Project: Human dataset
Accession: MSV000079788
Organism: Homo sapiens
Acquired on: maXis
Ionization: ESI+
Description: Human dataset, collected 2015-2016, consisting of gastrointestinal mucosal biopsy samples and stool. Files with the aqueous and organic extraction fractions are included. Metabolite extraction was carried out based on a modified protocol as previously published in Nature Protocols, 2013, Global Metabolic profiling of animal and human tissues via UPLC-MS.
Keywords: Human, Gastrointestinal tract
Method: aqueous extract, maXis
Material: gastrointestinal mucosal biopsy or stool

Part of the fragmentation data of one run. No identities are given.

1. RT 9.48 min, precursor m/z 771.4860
    101.0739 | 128
    120.0846 | 118
    136.0613 | 134
    184.0750 | 280
    213.0915 | 155
    270.1099 | 180
    327.1694 | 142
    409.1447 | 137
    455.2710 | 131
    467.2197 | 131
    491.2612 | 128
    521.2666 | 119
    540.2289 | 142
    771.4851 | 999

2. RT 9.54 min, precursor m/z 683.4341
    152.0536 | 119
    185.0925 | 154
    213.0903 | 98
    228.2038 | 103
    262.9061 | 88
    337.2847 | 88
    352.0262 | 93
    361.2454 | 101
    379.0421 | 103
    509.5383 | 101
    515.8528 | 89
    516.8420 | 97
    622.0347 | 90
    683.4308 | 999

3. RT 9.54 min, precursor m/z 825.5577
    101.0718 | 242
    110.0711 | 163
    120.0802 | 240
    124.9971 | 167
    129.1028 | 313
    130.0652 | 217
    155.0815 | 259
    261.1686 | 163
    263.1189 | 171
    339.2076 | 167
    443.2762 | 163
    621.4116 | 171
    729.1315 | 186
    825.5546 | 999

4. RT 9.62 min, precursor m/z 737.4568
    102.0634 | 102
    110.0656 | 182
    120.0757 | 169
    129.0973 | 148
    136.0614 | 102
    149.0237 | 113
    184.0602 | 224
    213.0772 | 118
    298.8629 | 106
    327.6969 | 121
    452.2254 | 102
    551.1829 | 102
    669.3420 | 103
    737.4548 | 999

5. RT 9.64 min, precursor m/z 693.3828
    104.1006 | 80
    134.0660 | 94
    140.9859 | 78
    149.0068 | 85
    227.1299 | 85
    276.1508 | 83
    321.1090 | 79
    327.0794 | 83
    367.1259 | 87
    369.1281 | 87
    486.7116 | 77
    539.9183 | 110
    621.9310 | 82
    693.3846 | 999

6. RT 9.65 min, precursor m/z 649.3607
    124.9806 | 41
    135.1013 | 40
    137.9672 | 41
    161.1160 | 44
    184.0491 | 182
    302.0966 | 54
    325.1662 | 66
    341.2598 | 46
    371.1679 | 46
    375.2077 | 44
    379.1003 | 41
    477.0821 | 45
    646.9678 | 42
    649.3628 | 999

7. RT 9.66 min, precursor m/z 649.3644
    184.0514 | 154
    227.1907 | 48
    228.1647 | 41
    244.0097 | 40
    268.1409 | 41
    276.9113 | 63
    301.1005 | 68
    368.3917 | 44
    371.1749 | 71
    373.1706 | 56
    385.9487 | 40
    558.9675 | 46
    641.9752 | 42
    649.3621 | 999

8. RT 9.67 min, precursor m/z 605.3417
    104.0941 | 62
    149.0021 | 41
    184.0480 | 57
    223.0567 | 37
    226.0291 | 54
    240.0486 | 36
    265.8350 | 38
    301.0991 | 181
    302.1103 | 47
    325.1715 | 66
    327.1846 | 254
    328.1898 | 73
    330.0953 | 43
    605.3401 | 999

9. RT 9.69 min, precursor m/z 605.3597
    152.0407 | 75
    157.9700 | 53
    184.0547 | 143
    231.0204 | 51
    287.8206 | 65
    301.1094 | 150
    307.1880 | 53
    310.8953 | 86
    325.1826 | 102
    327.1948 | 379
    328.2065 | 78
    333.1126 | 56
    344.8962 | 57
    605.3594 | 999

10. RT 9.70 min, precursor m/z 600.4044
    133.0728 | 292
    169.1770 | 186
    213.1985 | 158
    257.2278 | 172
    301.1118 | 999
    301.2439 | 157
    302.1159 | 249
    321.2112 | 183
    339.2538 | 226
    341.2676 | 421
    342.2693 | 191
    435.6848 | 186
    584.3885 | 218
    597.3319 | 209

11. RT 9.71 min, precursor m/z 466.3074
    155.0036 | 71
    294.3021 | 999
    295.3054 | 273
    312.3127 | 202
    313.3140 | 63
    392.2751 | 96
    448.2978 | 71
    463.2773 | 41
    466.3079 | 81

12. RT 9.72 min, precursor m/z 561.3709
    102.9322 | 35
    136.9446 | 33
    154.8370 | 35
    276.0594 | 32
    281.0054 | 34
    281.1587 | 33
    324.3278 | 31
    376.8842 | 31
    438.2029 | 37
    439.1646 | 35
    514.1472 | 32
    531.3986 | 35
    558.8467 | 36
    561.3700 | 999

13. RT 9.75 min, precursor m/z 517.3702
    104.1098 | 29
    136.9344 | 31
    155.1383 | 31
    159.0598 | 27
    184.0729 | 39
    199.0095 | 32
    237.1110 | 27
    245.8584 | 28
    273.0415 | 29
    348.1396 | 26
    435.9907 | 27
    465.0435 | 27
    473.1933 | 28
    517.3701 | 999

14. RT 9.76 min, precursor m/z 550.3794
    104.1057 | 108
    124.9978 | 67
    184.0712 | 999
    185.0738 | 82
    258.1086 | 44
    367.3183 | 56
    368.3293 | 40
    550.3793 | 139

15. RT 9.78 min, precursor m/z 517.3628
    169.0033 | 50
    170.0203 | 42
    200.2234 | 44
    266.9311 | 44
    293.9865 | 46
    321.2210 | 40
    333.2881 | 42
    339.2147 | 42
    355.0608 | 42
    360.0711 | 44
    417.1761 | 55
    459.2570 | 40
    473.4260 | 46
    517.3671 | 999

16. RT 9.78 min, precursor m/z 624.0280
    477.9827 | 57
    539.9994 | 148
    558.0098 | 49
    622.0225 | 999

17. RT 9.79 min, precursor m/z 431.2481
    112.9993 | 167
    136.0616 | 42
    169.0235 | 243
    259.1206 | 42
    336.1819 | 44
    429.3119 | 999

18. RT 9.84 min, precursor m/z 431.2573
    113.0004 | 200
    113.9668 | 65
    169.0269 | 232
    173.0135 | 92
    185.1306 | 103
    202.0441 | 70
    204.9818 | 75
    209.0860 | 70
    225.0487 | 104
    225.1067 | 76
    311.2950 | 220
    336.1798 | 81
    337.1817 | 77
    429.3189 | 999

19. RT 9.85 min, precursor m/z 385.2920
    102.9873 | 63
    121.1055 | 64
    131.9883 | 64
    171.0191 | 62
    186.9797 | 59
    187.0069 | 68
    194.1134 | 60
    251.2016 | 79
    282.1123 | 66
    300.1466 | 63
    327.2218 | 65
    339.2217 | 104
    368.8565 | 62
    385.2919 | 999

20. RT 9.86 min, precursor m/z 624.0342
    393.9700 | 43
    455.9858 | 40
    477.9894 | 62
    540.0054 | 189
    558.0162 | 41
    622.0294 | 999

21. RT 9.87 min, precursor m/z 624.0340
    455.9876 | 48
    477.9895 | 66
    540.0076 | 130
    558.0181 | 48
    622.0307 | 999

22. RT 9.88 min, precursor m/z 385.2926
    134.0956 | 103
    141.0711 | 105
    169.0289 | 111
    181.1497 | 118
    207.0221 | 105
    224.9520 | 118
    227.9901 | 113
    284.2569 | 106
    321.2220 | 118
    325.1958 | 108
    327.2286 | 420
    339.3000 | 123
    363.2212 | 113
    385.2926 | 999

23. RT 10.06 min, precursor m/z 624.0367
    393.9707 | 46
    455.9856 | 42
    475.9932 | 44
    477.9895 | 68
    540.0073 | 165
    558.0177 | 51
    622.0290 | 999

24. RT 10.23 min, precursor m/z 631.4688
    136.0613 | 117
    169.0292 | 104
    190.1185 | 127
    200.1498 | 111
    267.2104 | 120
    269.1309 | 106
    300.1362 | 103
    313.2626 | 125
    322.2339 | 106
    327.2290 | 999
    328.2287 | 399
    333.2341 | 108
    341.3161 | 120
    363.1144 | 108

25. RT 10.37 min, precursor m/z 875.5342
    166.0724 | 140
    169.0271 | 999
    187.0393 | 172
    265.2431 | 177
    304.1929 | 144
    313.2741 | 591
    314.2820 | 233
    339.2887 | 752
    340.2921 | 270
    407.2558 | 165
    408.2668 | 137
    433.2773 | 252
    448.2340 | 168
    792.9250 | 131

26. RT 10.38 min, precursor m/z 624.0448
    393.9781 | 48
    477.9974 | 58
    540.0173 | 155
    558.0280 | 43
    622.0405 | 999

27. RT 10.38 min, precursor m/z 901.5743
    113.0034 | 81
    120.0839 | 99
    135.1216 | 82
    169.0303 | 866
    170.0310 | 86
    171.0335 | 70
    187.0393 | 131
    265.2582 | 56
    337.2831 | 87
    339.2953 | 999
    340.2997 | 233
    433.2799 | 408
    447.2483 | 74
    473.2623 | 64

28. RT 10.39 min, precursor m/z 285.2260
    116.9729 | 187
    118.9235 | 261
    149.1007 | 195
    150.9501 | 358
    154.9408 | 217
    168.9629 | 219
    172.8676 | 212
    173.1040 | 202
    191.1416 | 170
    196.1216 | 179
    215.1416 | 167
    238.8836 | 205
    283.2081 | 247
    285.2271 | 999

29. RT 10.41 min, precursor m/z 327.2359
    98.1119 | 113
    113.0855 | 107
    139.1180 | 105
    152.1573 | 110
    186.2246 | 132
    192.9083 | 113
    205.0223 | 124
    208.9427 | 112
    233.8918 | 112
    246.9425 | 112
    255.1783 | 115
    272.0816 | 115
    305.1866 | 101
    327.2350 | 999

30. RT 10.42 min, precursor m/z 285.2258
    115.9656 | 146
    118.9237 | 155
    119.0865 | 252
    145.1026 | 272
    150.9534 | 158
    154.9431 | 175
    156.0958 | 152
    168.9532 | 158
    169.1027 | 150
    192.8696 | 152
    213.1764 | 137
    217.8878 | 149
    230.8698 | 166
    285.2267 | 999

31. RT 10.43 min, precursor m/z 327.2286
    105.0714 | 110
    116.9719 | 109
    122.0720 | 101
    139.0312 | 105
    140.9904 | 104
    161.1499 | 144
    185.0493 | 102
    191.1035 | 102
    215.8919 | 105
    238.9327 | 107
    247.2318 | 101
    249.0699 | 136
    325.2195 | 288
    327.2281 | 999

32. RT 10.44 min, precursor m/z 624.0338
    455.9843 | 42
    475.9939 | 40
    477.9869 | 72
    540.0060 | 153
    558.0161 | 61
    622.0294 | 999
    624.0352 | 44

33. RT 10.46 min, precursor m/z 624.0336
    477.9907 | 65
    540.0056 | 128
    558.0160 | 51
    622.0286 | 999

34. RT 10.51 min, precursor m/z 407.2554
    94.9874 | 102
    109.1000 | 163
    113.0003 | 800
    114.0047 | 80
    135.9266 | 118
    139.1107 | 81
    153.9375 | 83
    169.0273 | 999
    170.0337 | 143
    174.9823 | 197
    282.1384 | 85
    285.1883 | 89
    374.1850 | 82
    405.1934 | 82

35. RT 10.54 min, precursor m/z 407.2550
    97.9684 | 177
    100.9698 | 109
    113.0001 | 859
    126.9918 | 121
    135.9268 | 158
    141.9594 | 117
    149.0226 | 112
    169.0257 | 999
    171.0320 | 128
    175.0054 | 131
    184.0744 | 140
    184.9925 | 112
    186.9387 | 118
    303.1541 | 109

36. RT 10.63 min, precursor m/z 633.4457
    126.9750 | 113
    162.9121 | 94
    210.0595 | 95
    242.0687 | 92
    305.2759 | 98
    327.2234 | 145
    329.2402 | 92
    344.1465 | 95
    354.9005 | 95
    356.1455 | 134
    465.0483 | 94
    572.1416 | 114
    589.1215 | 92
    633.4521 | 999

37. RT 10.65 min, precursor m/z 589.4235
    117.0550 | 106
    145.0137 | 96
    184.9210 | 88
    227.0656 | 96
    282.1283 | 128
    288.8721 | 107
    291.2297 | 87
    301.1442 | 123
    307.9949 | 87
    339.2225 | 90
    472.2094 | 102
    544.3494 | 90
    555.3867 | 94
    589.4239 | 999

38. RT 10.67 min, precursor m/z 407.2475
    94.9921 | 82
    109.0981 | 52
    111.9761 | 53
    112.9972 | 999
    115.9505 | 54
    139.0087 | 76
    141.9527 | 82
    147.0339 | 53
    154.9583 | 55
    169.0240 | 807
    170.0233 | 106
    179.0141 | 52
    233.0758 | 69
    295.1331 | 52

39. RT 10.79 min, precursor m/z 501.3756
    112.9989 | 100
    120.0773 | 72
    121.0966 | 63
    132.9926 | 74
    152.0541 | 67
    277.0005 | 73
    295.1122 | 78
    305.0180 | 66
    394.8693 | 67
    415.1897 | 65
    433.1845 | 121
    435.7626 | 67
    499.2838 | 64
    501.3768 | 999

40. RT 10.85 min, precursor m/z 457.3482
    133.1026 | 81
    167.0880 | 70
    169.0261 | 150
    170.0308 | 87
    181.0529 | 68
    196.9259 | 71
    214.1023 | 65
    251.9547 | 76
    287.0310 | 78
    289.9547 | 73
    303.7660 | 71
    318.9450 | 75
    383.2874 | 76
    457.3478 | 999

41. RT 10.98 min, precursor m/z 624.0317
    393.9693 | 40
    475.9908 | 44
    477.9896 | 68
    540.0044 | 164
    558.0190 | 44
    622.0292 | 999

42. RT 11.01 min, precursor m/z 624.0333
    477.9898 | 66
    540.0060 | 141
    558.0168 | 54
    622.0288 | 999

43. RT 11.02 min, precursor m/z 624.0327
    393.9695 | 43
    475.9910 | 45
    477.9878 | 62
    540.0056 | 140
    558.0168 | 45
    622.0300 | 999

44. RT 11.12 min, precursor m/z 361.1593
    128.9828 | 492
    130.9976 | 783
    140.9839 | 915
    142.9794 | 571
    150.9779 | 643
    151.0025 | 493
    152.9787 | 507
    152.9952 | 450
    153.9897 | 489
    154.9968 | 811
    164.9937 | 999
    166.9966 | 723
    174.9861 | 475
    185.0075 | 633

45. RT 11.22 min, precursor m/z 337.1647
    142.9960 | 606
    150.9999 | 270
    153.0193 | 311
    157.0092 | 380
    167.0340 | 322
    170.9940 | 628
    174.9886 | 282
    179.0099 | 293
    182.9941 | 252
    184.9790 | 273
    185.0121 | 346
    189.0048 | 999
    190.9964 | 393
    198.9997 | 259

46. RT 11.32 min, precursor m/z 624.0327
    393.9706 | 47
    477.9873 | 73
    540.0052 | 158
    558.0161 | 46
    622.0284 | 999

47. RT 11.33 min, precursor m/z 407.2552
    60.0177 | 103
    109.1029 | 115
    112.9999 | 999
    150.9494 | 103
    169.0271 | 562
    179.1829 | 117
    189.0510 | 135
    192.0775 | 110
    196.9874 | 105
    201.9326 | 103
    243.0956 | 100
    260.0359 | 122
    295.0132 | 117
    369.2075 | 107

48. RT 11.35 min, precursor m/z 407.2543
    112.9988 | 895
    135.9220 | 92
    149.0031 | 112
    151.0073 | 112
    167.0199 | 100
    168.9895 | 131
    169.0258 | 999
    183.0078 | 113
    222.0567 | 95
    237.9778 | 94
    239.1752 | 95
    241.1434 | 100
    277.0929 | 137
    312.0492 | 98

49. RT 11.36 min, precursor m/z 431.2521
    97.1046 | 105
    109.1007 | 386
    112.9991 | 991
    135.1139 | 104
    136.9273 | 110
    165.1766 | 115
    169.0262 | 999
    227.0339 | 107
    242.0427 | 105
    277.0890 | 129
    320.1280 | 108
    394.7149 | 104
    396.2447 | 108
    429.2925 | 143

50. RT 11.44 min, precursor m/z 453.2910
    109.1002 | 68
    112.9985 | 555
    121.1009 | 45
    139.1144 | 43
    149.1289 | 60
    169.0245 | 999
    170.0298 | 63
    187.0359 | 87
    339.2864 | 210
    341.3035 | 824
    342.3046 | 220

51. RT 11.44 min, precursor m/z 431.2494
    113.0005 | 578
    114.9992 | 102
    166.9606 | 120
    169.0247 | 999
    170.0232 | 133
    191.0248 | 114
    216.1002 | 102
    251.0477 | 105
    266.8893 | 105
    296.0560 | 103
    319.1374 | 102
    326.3016 | 170
    331.1729 | 106
    429.3343 | 168

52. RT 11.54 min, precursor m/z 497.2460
    156.9595 | 401
    157.9675 | 252
    167.0328 | 245
    169.0233 | 343
    185.0762 | 284
    194.8809 | 247
    234.9207 | 317
    272.9270 | 245
    282.9479 | 411
    329.0030 | 294
    463.2114 | 323
    465.2196 | 429
    495.2295 | 320
    497.2493 | 999

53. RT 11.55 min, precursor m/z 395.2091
    142.9929 | 481
    153.0188 | 521
    158.9906 | 406
    170.9893 | 607
    173.0032 | 748
    174.9848 | 987
    176.9835 | 376
    181.0468 | 339
    185.0046 | 487
    189.0014 | 999
    198.9946 | 728
    199.0213 | 408
    313.1565 | 397
    331.1688 | 516

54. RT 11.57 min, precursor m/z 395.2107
    156.9734 | 535
    158.9921 | 719
    167.0310 | 370
    170.9908 | 597
    173.0063 | 888
    174.9866 | 999
    184.9793 | 464
    185.0040 | 400
    187.0005 | 420
    189.0009 | 782
    198.9961 | 310
    199.0227 | 395
    313.1571 | 405
    331.1713 | 392

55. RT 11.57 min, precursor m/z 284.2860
    105.0679 | 166
    109.0992 | 186
    143.0839 | 196
    147.1152 | 219
    157.0919 | 217
    161.1288 | 146
    175.1400 | 153
    185.1224 | 193
    189.1617 | 158
    192.8643 | 191
    201.1535 | 219
    202.8583 | 175
    269.2186 | 187
    284.2865 | 999

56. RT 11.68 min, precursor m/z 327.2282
    95.0834 | 145
    116.9346 | 152
    149.0265 | 137
    161.1338 | 141
    197.9357 | 137
    210.9221 | 147
    215.8900 | 154
    233.8913 | 143
    238.8635 | 145
    238.8850 | 139
    243.8848 | 201
    280.1204 | 185
    325.2101 | 208
    327.2289 | 999

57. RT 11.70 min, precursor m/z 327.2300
    107.0836 | 96
    115.9999 | 95
    116.9739 | 103
    118.9644 | 98
    135.1120 | 101
    188.7801 | 98
    197.9339 | 96
    234.8998 | 96
    261.8913 | 104
    279.8923 | 104
    285.2786 | 95
    309.2185 | 108
    325.2046 | 145
    327.2303 | 999

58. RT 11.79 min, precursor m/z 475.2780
    134.9794 | 416
    169.0244 | 333
    175.0235 | 196
    209.0208 | 273
    251.0443 | 244
    275.1988 | 201
    307.1047 | 757
    321.2093 | 207
    341.3020 | 602
    363.1688 | 666
    364.1726 | 275
    443.2457 | 261
    473.2561 | 380
    475.2713 | 999

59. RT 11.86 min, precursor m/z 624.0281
    393.9661 | 44
    455.9814 | 41
    475.9901 | 48
    477.9843 | 61
    540.0013 | 175
    558.0128 | 51
    622.0242 | 999

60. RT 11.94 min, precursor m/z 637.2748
    147.1090 | 91
    197.1182 | 73
    239.0365 | 79
    337.0081 | 336
    338.0131 | 83
    393.0692 | 434
    394.0794 | 74
    469.0966 | 122
    525.1551 | 400
    526.1619 | 107
    581.2148 | 999
    581.2905 | 107
    582.2190 | 566
    637.2751 | 450

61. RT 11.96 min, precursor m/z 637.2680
    147.1087 | 91
    239.0364 | 103
    295.0928 | 58
    337.0043 | 446
    338.0059 | 56
    393.0635 | 405
    394.0709 | 126
    469.0921 | 107
    525.1493 | 399
    526.1516 | 138
    581.2087 | 999
    582.2101 | 304
    583.2176 | 90
    637.2697 | 318

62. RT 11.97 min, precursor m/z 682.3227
    209.0856 | 146
    239.0278 | 140
    321.2235 | 171
    337.0019 | 125
    351.2284 | 141
    393.0578 | 222
    395.0612 | 197
    525.1463 | 198
    526.1618 | 157
    581.2039 | 929
    582.2106 | 268
    637.2687 | 999
    638.2705 | 243
    639.2817 | 211

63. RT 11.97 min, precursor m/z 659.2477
    162.0707 | 58
    168.0627 | 60
    184.9767 | 62
    204.0780 | 63
    328.2124 | 60
    339.9174 | 58
    354.9999 | 58
    360.0286 | 58
    515.1608 | 61
    545.0555 | 58
    582.2192 | 59
    616.1343 | 58
    617.1396 | 58
    659.2484 | 999

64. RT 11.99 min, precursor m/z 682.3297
    145.0009 | 205
    337.0103 | 255
    351.2222 | 233
    393.0689 | 342
    525.1572 | 438
    525.9505 | 216
    526.1612 | 197
    581.2142 | 999
    581.3132 | 298
    582.2109 | 531
    583.2253 | 282
    637.2723 | 780
    638.2702 | 279
    639.2734 | 375

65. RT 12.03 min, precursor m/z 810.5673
    104.1064 | 71
    168.0578 | 99
    184.0681 | 999
    185.0696 | 80
    186.0739 | 107
    204.0827 | 100
    264.2476 | 71
    352.1639 | 75
    513.8965 | 71
    527.2021 | 69
    581.2238 | 71
    602.5709 | 69
    649.2914 | 69
    810.5719 | 173

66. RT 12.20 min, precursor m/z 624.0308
    393.9702 | 43
    475.9915 | 47
    477.9877 | 56
    540.0043 | 168
    558.0134 | 49
    622.0265 | 999

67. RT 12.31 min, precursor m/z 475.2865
    209.0160 | 124
    251.0443 | 752
    252.0508 | 136
    307.1087 | 999
    307.1559 | 113
    341.3008 | 323
    342.3046 | 148
    363.1705 | 620
    364.1782 | 167
    381.2880 | 135
    383.9794 | 111
    419.2281 | 132
    473.2555 | 202
    475.2798 | 722

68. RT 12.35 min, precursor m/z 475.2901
    113.0006 | 82
    134.9844 | 98
    169.0300 | 145
    250.1015 | 84
    251.0484 | 923
    307.1109 | 999
    308.1188 | 183
    339.2877 | 101
    341.3042 | 204
    363.1715 | 651
    364.1841 | 226
    365.1799 | 131
    367.3210 | 83
    473.2674 | 143

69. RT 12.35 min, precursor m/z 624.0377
    393.9726 | 57
    455.9927 | 46
    477.9923 | 65
    540.0074 | 146
    558.0214 | 53
    622.0322 | 999

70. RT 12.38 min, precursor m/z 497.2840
    109.1066 | 149
    113.0000 | 168
    156.9670 | 260
    169.0316 | 198
    268.9617 | 155
    271.3304 | 129
    340.2919 | 126
    341.3084 | 166
    367.3380 | 139
    417.7391 | 114
    441.2244 | 309
    442.2311 | 191
    465.2399 | 183
    497.2810 | 999

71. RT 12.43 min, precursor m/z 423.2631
    158.9996 | 576
    160.9933 | 251
    169.0323 | 262
    171.0002 | 427
    173.0152 | 690
    174.9960 | 999
    181.0568 | 421
    184.9924 | 314
    185.0173 | 310
    187.0320 | 292
    189.0103 | 511
    195.0748 | 286
    199.0321 | 405
    341.2038 | 470

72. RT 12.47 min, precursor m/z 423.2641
    158.9989 | 630
    171.0004 | 580
    173.0157 | 833
    174.9942 | 999
    181.0556 | 367
    184.9911 | 664
    185.0121 | 542
    189.0066 | 793
    199.0048 | 394
    199.0339 | 593
    200.9999 | 392
    341.2075 | 417
    343.2014 | 388
    359.2180 | 358

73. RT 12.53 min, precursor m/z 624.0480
    393.9796 | 49
    478.0011 | 70
    540.0206 | 133
    558.0308 | 64
    622.0449 | 999

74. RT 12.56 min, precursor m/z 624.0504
    393.9787 | 44
    476.0065 | 55
    478.0013 | 63
    540.0200 | 153
    558.0300 | 45
    622.0448 | 999

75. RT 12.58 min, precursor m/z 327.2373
    103.0794 | 154
    109.1024 | 218
    121.1074 | 158
    149.1435 | 166
    253.9119 | 178
    256.2710 | 154
    257.2645 | 237
    261.8970 | 154
    267.2756 | 247
    284.2975 | 259
    285.2823 | 429
    286.2887 | 150
    325.2238 | 214
    327.2381 | 999

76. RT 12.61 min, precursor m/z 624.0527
    393.9764 | 43
    476.0031 | 42
    478.0007 | 62
    540.0181 | 156
    558.0303 | 56
    622.0451 | 999

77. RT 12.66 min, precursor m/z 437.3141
    94.9953 | 61
    113.0032 | 999
    115.9641 | 76
    133.0699 | 62
    136.8431 | 64
    141.0064 | 72
    169.0309 | 713
    170.0322 | 62
    170.9998 | 95
    173.0181 | 79
    313.1753 | 62
    315.1709 | 80
    333.1892 | 88
    391.2790 | 62

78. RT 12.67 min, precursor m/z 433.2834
    113.0032 | 471
    163.0277 | 100
    169.0305 | 999
    191.0202 | 93
    193.0425 | 103
    200.0094 | 103
    297.1186 | 117
    297.3344 | 97
    346.1279 | 93
    382.9731 | 93
    389.3625 | 106
    390.3398 | 99
    431.1928 | 186
    431.3767 | 96

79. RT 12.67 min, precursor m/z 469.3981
    142.9842 | 127
    157.0453 | 113
    168.9921 | 112
    169.0328 | 285
    172.1202 | 101
    187.0448 | 162
    199.0295 | 104
    206.0364 | 107
    268.2816 | 104
    296.9952 | 103
    341.3131 | 322
    345.2187 | 101
    467.5513 | 120
    469.3990 | 999

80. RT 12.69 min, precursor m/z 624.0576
    393.9863 | 57
    476.0096 | 51
    478.0064 | 64
    540.0261 | 158
    558.0383 | 55
    622.0524 | 999

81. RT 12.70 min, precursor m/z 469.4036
    145.0009 | 97
    154.1628 | 118
    169.0339 | 288
    169.0864 | 102
    172.1241 | 99
    188.1626 | 123
    236.2117 | 114
    267.2656 | 102
    272.9631 | 110
    341.3207 | 170
    341.3690 | 102
    344.1880 | 102
    398.9909 | 104
    469.3982 | 999

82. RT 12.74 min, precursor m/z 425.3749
    113.0020 | 362
    143.0026 | 202
    155.0147 | 209
    158.9992 | 299
    169.0330 | 225
    171.0020 | 259
    173.0180 | 325
    177.0119 | 314
    177.9918 | 257
    186.9913 | 291
    187.0324 | 287
    203.0229 | 312
    341.2002 | 204
    425.3732 | 999

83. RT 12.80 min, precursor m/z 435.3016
    94.9905 | 210
    109.1042 | 100
    113.0038 | 943
    116.9883 | 148
    141.0242 | 103
    148.0158 | 98
    151.1601 | 112
    158.9982 | 101
    169.0325 | 999
    184.0842 | 128
    209.0709 | 106
    285.1458 | 118
    311.2267 | 109
    416.2676 | 98

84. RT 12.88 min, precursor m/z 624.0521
    393.9825 | 45
    478.0045 | 58
    540.0222 | 161
    558.0318 | 59
    622.0490 | 999

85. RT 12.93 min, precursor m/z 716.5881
    184.0783 | 249
    252.2776 | 250
    264.2772 | 999
    265.2792 | 271
    272.2643 | 78
    282.2518 | 50
    282.2897 | 149
    506.5115 | 109
    518.5105 | 234
    519.5164 | 107
    520.5278 | 47
    536.5198 | 186
    538.5403 | 57
    698.5828 | 74

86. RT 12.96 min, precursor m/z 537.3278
    91.0583 | 734
    107.0545 | 862
    156.0560 | 734
    186.9368 | 666
    187.1625 | 813
    253.2773 | 686
    254.9367 | 676
    255.0681 | 676
    302.1570 | 744
    335.0327 | 666
    363.1814 | 999
    395.6848 | 686
    441.2297 | 852
    497.2961 | 734

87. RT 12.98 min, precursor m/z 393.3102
    98.9975 | 91
    149.0288 | 999
    150.0322 | 218
    151.0314 | 98
    157.0260 | 89
    167.0358 | 130
    184.0793 | 144
    184.9924 | 94
    193.0356 | 96
    214.0542 | 86
    249.0970 | 113
    265.9533 | 86
    350.2463 | 87
    393.3150 | 108

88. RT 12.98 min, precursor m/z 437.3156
    109.1066 | 69
    113.0042 | 999
    137.0018 | 83
    149.0274 | 455
    151.0166 | 74
    165.1721 | 73
    167.0383 | 66
    169.0320 | 765
    171.0413 | 70
    229.0078 | 71
    266.2929 | 96
    355.3389 | 69
    368.8379 | 66
    435.3300 | 68

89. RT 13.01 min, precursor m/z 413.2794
    153.0093 | 73
    159.0277 | 70
    171.0097 | 152
    183.0598 | 70
    184.0777 | 85
    189.0242 | 162
    225.9617 | 70
    301.1514 | 519
    301.1884 | 114
    315.0630 | 67
    357.2073 | 67
    410.4887 | 92
    411.3928 | 98
    413.2808 | 999

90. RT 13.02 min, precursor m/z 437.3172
    95.0872 | 87
    112.8992 | 82
    113.0031 | 777
    123.1238 | 82
    139.0202 | 103
    149.0292 | 969
    150.0321 | 182
    159.0024 | 83
    167.0383 | 174
    169.0319 | 999
    193.0466 | 84
    242.2933 | 100
    246.1380 | 79
    393.3017 | 139

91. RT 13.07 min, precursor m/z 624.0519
    393.9828 | 41
    476.0110 | 46
    478.0047 | 58
    540.0212 | 142
    558.0341 | 45
    622.0507 | 999
